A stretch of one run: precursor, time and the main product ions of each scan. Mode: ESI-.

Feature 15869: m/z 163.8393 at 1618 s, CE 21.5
- 33-100%: 163.8393
- 0-8%: 120.0440

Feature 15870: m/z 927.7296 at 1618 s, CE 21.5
- 33-100%: 70.5607
- 8-33%: 66.3574 / 69.3374 / 70.5565 / 73.4038 / 87.2040 / 115.5164 / 120.4928 / 125.5216 / 155.6802 / 296.5127 / 629.1470

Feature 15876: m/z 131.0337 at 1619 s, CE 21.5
- 33-100%: 85.0644 / 87.0435 / 113.9249 / 131.0336
- 8-33%: 83.0590 / 99.9244 / 121.8380

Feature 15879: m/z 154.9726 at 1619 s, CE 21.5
- 33-100%: 112.9842
- 8-33%: 58.9900 / 60.9856 / 68.9942
- 0-8%: 111.0800 / 154.9728

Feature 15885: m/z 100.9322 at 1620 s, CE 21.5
- 33-100%: 100.9322
- 0-8%: 57.0329

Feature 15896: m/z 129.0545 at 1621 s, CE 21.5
- 33-100%: 61.9868 / 84.9836 / 85.0280 / 101.0234 / 129.0545
- 8-33%: 99.9245

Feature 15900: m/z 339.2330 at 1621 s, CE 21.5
- 33-100%: 339.2329
- 0-8%: 163.1115

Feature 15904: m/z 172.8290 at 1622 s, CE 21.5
- 33-100%: 111.0802 / 172.8298
- 8-33%: 129.8781
- 0-8%: 59.0123 / 78.9533 / 112.9842 / 128.8801 / 129.0546 / 129.0911 / 146.8662 / 154.9462 / 155.0706

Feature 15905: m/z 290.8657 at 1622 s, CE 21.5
- 33-100%: 258.8757
- 8-33%: 112.9843 / 164.8880
- 0-8%: 94.8855 / 154.9965 / 183.8969 / 183.9156 / 184.1360

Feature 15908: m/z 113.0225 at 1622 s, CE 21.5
- 33-100%: 68.9942

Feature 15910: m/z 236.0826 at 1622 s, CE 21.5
- 33-100%: 70.0864 / 103.9187 / 176.0243 / 178.0403
- 8-33%: 70.0907 / 87.9238 / 91.9298 / 104.9269 / 112.9843 / 123.9451 / 145.9302 / 174.0085 / 190.9281 / 203.9405 / 204.9394 / 236.0839
- 0-8%: 75.9167 / 196.9800

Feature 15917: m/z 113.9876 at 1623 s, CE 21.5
- 33-100%: 68.9942 / 69.9976
- 8-33%: 97.9299 / 113.9877
- 0-8%: 58.0218 / 59.0485 / 73.9366

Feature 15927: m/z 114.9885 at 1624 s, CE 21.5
- 33-100%: 68.9943 / 99.9243
- 8-33%: 97.9300 / 114.9885

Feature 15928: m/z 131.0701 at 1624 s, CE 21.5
- 33-100%: 85.0645 / 87.0438 / 113.9247 / 131.0695
- 8-33%: 69.0331 / 99.9242

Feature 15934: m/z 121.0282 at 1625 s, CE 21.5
- 33-100%: 121.0282
- 0-8%: 61.0912 / 94.0285

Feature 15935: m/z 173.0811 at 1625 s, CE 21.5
- 33-100%: 111.0801 / 129.8780 / 173.0810
- 0-8%: 51.0654 / 59.0122 / 78.9529 / 87.0071 / 99.9239 / 100.9325 / 112.9839 / 115.9194 / 116.9270 / 127.1113 / 128.8795 / 128.9393 / 129.0549 / 129.0905 / 145.0344 / 154.9465 / 155.8859 / 156.8934

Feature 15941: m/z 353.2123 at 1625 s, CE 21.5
- 33-100%: 353.2121
- 8-33%: 70.4449
- 0-8%: 57.1901 / 63.7943 / 66.1077 / 70.4407 / 76.3844 / 101.4711 / 236.4352 / 290.9361 / 324.8694

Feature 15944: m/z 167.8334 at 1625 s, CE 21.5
- 33-100%: 167.8335
- 8-33%: 132.8668 / 153.0060
- 0-8%: 53.0331 / 89.0653 / 151.0060

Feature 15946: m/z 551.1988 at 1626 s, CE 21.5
- 33-100%: 112.9842
- 8-33%: 68.9943
- 0-8%: 70.9341

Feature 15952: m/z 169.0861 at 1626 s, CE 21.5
- 33-100%: 125.0958 / 169.0860
- 8-33%: 71.0486 / 134.8639
- 0-8%: 58.0312 / 69.0330 / 97.0645 / 100.9657 / 123.0802 / 125.0596 / 132.8660 / 134.8933

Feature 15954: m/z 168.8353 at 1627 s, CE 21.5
- 33-100%: 125.0959 / 168.8353
- 8-33%: 71.0487 / 125.0591
- 0-8%: 55.0689 / 83.0486 / 83.9966 / 97.0643 / 100.9663 / 135.9300

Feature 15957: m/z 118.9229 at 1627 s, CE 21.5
- 33-100%: 118.9231
- 8-33%: 70.0631 / 70.0674 / 100.9244
- 0-8%: 101.9229

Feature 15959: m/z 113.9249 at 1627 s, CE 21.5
- 33-100%: 68.9942 / 69.9976
- 8-33%: 113.9249
- 0-8%: 52.9785 / 57.0330 / 58.9313 / 59.0487 / 70.0285 / 83.0518 / 97.9302

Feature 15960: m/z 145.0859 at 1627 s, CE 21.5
- 33-100%: 100.9322 / 115.9194
- 8-33%: 83.0488 / 99.0800 / 101.0593 / 116.9193 / 145.0860
- 0-8%: 75.9884 / 99.9244 / 116.9268 / 138.8952

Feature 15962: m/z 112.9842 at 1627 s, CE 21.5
- 33-100%: 68.9942
- 8-33%: 112.9842
- 0-8%: 59.0488

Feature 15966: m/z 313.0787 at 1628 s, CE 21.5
- 33-100%: 75.0072 / 91.0206
- 8-33%: 255.2325
- 0-8%: 77.0092 / 150.8353 / 235.2623 / 273.8327 / 297.0458

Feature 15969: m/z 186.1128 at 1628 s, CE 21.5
- 33-100%: 125.0958 / 186.1127
- 8-33%: 70.0655 / 158.8921
- 0-8%: 53.9561 / 57.9739 / 58.8928 / 139.8884 / 142.0126 / 142.8971 / 160.8442

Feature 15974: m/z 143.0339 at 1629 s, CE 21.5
- 33-100%: 70.8555 / 113.9251
- 8-33%: 53.5132 / 67.1518 / 70.3664 / 74.2710 / 99.0439 / 103.4947

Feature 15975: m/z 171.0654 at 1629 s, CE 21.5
- 33-100%: 127.0751 / 171.0654
- 8-33%: 59.0124 / 99.0800 / 109.0643 / 112.9841 / 127.1115
- 0-8%: 105.9031 / 150.9740 / 155.9919

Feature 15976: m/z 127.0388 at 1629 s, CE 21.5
- 33-100%: 71.1916 / 71.1952 / 83.0486 / 127.0387
- 8-33%: 62.4495 / 69.4215 / 97.1366

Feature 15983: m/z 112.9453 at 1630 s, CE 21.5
- 33-100%: 68.9942

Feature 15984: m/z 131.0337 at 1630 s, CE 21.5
- 33-100%: 87.0437 / 113.9246 / 131.0339
- 8-33%: 78.8855 / 85.0644 / 99.9245 / 125.8500

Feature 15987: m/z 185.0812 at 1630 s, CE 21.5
- 33-100%: 140.8987 / 141.0909 / 156.8939 / 185.0810
- 8-33%: 97.0644 / 123.0804 / 125.0959 / 138.8898
- 0-8%: 116.9263

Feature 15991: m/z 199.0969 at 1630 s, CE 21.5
- 33-100%: 110.9421 / 155.1068 / 156.8938 / 166.8900 / 199.0971
- 8-33%: 61.9867 / 70.9973 / 127.1116 / 137.0957 / 182.8591

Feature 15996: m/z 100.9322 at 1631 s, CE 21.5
- 33-100%: 100.9322
- 0-8%: 58.9450

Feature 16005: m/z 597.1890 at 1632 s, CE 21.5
- 33-100%: 115.9193 / 158.9743
- 8-33%: 70.9660 / 100.9321 / 112.9842
- 0-8%: 121.8970 / 342.6863 / 391.6840 / 407.3657 / 459.2637

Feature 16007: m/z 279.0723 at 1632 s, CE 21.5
- 33-100%: 129.0175
- 8-33%: 99.0071 / 111.0070 / 118.8558 / 136.0880 / 173.0088 / 204.9402 / 254.2721

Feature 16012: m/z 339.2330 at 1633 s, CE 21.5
- 33-100%: 339.2329
- 0-8%: 163.1113

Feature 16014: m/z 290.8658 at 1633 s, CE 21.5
- 33-100%: 258.8758
- 8-33%: 164.8879
- 0-8%: 112.9842 / 258.9047 / 290.8660

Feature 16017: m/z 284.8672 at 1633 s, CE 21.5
- 33-100%: 252.8772
- 0-8%: 73.9315 / 80.0337 / 80.9121 / 111.9252 / 112.9846 / 117.0781 / 146.9345 / 158.8895 / 284.8680

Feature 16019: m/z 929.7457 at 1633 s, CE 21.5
- 33-100%: 70.9267
- 8-33%: 70.9226 / 113.8891 / 161.1544 / 171.0485 / 182.8098 / 431.0315 / 474.1255 / 616.3234 / 662.9924

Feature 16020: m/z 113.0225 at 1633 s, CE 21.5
- 33-100%: 68.9942

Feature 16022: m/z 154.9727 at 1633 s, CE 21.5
- 33-100%: 112.9842
- 8-33%: 58.9900 / 60.9856 / 68.9942
- 0-8%: 83.0488 / 111.0439 / 111.0801 / 154.9718

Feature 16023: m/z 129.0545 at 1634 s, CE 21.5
- 33-100%: 85.0279
- 8-33%: 61.9866 / 68.9629 / 101.0233 / 129.0546

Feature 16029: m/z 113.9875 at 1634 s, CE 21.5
- 33-100%: 68.9942 / 69.9976
- 8-33%: 113.9876
- 0-8%: 57.0331 / 59.0487 / 97.9299

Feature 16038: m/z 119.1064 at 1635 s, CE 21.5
- 33-100%: 70.9950 / 100.9242 / 101.9224
- 8-33%: 57.0332 / 61.9866 / 80.0879

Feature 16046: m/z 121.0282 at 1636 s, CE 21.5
- 33-100%: 121.0282
- 8-33%: 70.8249
- 0-8%: 83.9998 / 97.5604 / 113.7560

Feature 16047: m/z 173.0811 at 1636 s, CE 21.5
- 33-100%: 111.0803 / 173.0810
- 8-33%: 70.9448 / 129.8781
- 0-8%: 59.0123 / 60.0187 / 71.0122 / 78.9536 / 99.9243 / 112.9842 / 115.9194 / 116.9271 / 124.8988 / 127.1119 / 129.0542 / 129.0905 / 155.8867 / 156.8923

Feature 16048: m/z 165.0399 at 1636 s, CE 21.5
- 33-100%: 149.0084 / 165.0404
- 8-33%: 121.0281
- 0-8%: 76.0483 / 92.9996 / 93.0331 / 121.0650 / 150.0095

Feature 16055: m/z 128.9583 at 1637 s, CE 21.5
- 33-100%: 85.0278
- 8-33%: 101.0231

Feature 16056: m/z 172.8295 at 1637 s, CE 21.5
- 33-100%: 111.0802 / 172.8298
- 8-33%: 129.8781
- 0-8%: 56.9526 / 59.0122 / 59.9239 / 111.0431 / 112.9847 / 114.0390 / 127.1113 / 128.8798 / 129.0543 / 129.0909 / 144.9321 / 156.8937

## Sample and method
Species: Solanum lycopersicum
Mass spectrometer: Thermo Q Exactive Plus Orbitrap
Extract: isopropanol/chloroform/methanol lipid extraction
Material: roots
Treatment: hypoxia (48 h waterlogging)
Method: C30 reversed phase, negative mode
Strain: Moneymaker
Study: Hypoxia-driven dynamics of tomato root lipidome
